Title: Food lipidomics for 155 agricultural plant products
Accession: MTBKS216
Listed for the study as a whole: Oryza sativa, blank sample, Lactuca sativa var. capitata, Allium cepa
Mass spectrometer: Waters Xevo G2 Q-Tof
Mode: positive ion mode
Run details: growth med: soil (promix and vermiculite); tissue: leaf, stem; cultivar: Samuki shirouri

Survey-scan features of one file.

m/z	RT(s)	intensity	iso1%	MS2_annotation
577.517	253	3.6e4	37
749.532	253	2.0e4	41
767.561	253	1.6e4	-
1495.088	253	7.6e3	-
1507.091	253	6.8e3	112
1467.059	253	4.0e3	-
1497.095	253	4.0e3	63
1538.146	253	3.3e3	-
759.420	253	3.2e3	-
796.592	255	1.3e5	-
798.599	255	1.9e4	20
617.513	255	1.5e4	-
1501.107	255	3.6e3	51
905.504	255	1.7e3	-
746.573	258	1.0e4	-
1542.143	258	4.1e3	95
707.541	258	3.5e3	-
1500.082	258	1.7e3	-
631.512	260	5.8e4	-
768.575	260	3.7e4	41	PG 34:0, C40H79O10P [M+NH4]+
579.533	260	3.6e4	-
751.549	260	1.9e4	-
613.485	260	1.1e4	41
562.495	260	1.0e4	-
748.585	260	3.0e3	-
923.521	260	2.3e3	91
1510.105	260	2.1e3	-
706.544	260	2.0e3	-
784.584	262	6.1e5	47
430.380	262	1.1e5	-
742.538	262	6.6e4	48	PE 36:3, C41H76NO8P [M+H]+
429.372	262	4.7e4	-
842.639	262	7.1e3	49
551.419	262	3.2e3	-
826.598	262	2.1e3	63
772.589	264	5.2e4	45	C43H83NO8P+
734.568	264	2.6e4	45
810.600	264	1.9e4	52
730.542	264	3.4e3	-
313.277	264	1.8e3	-
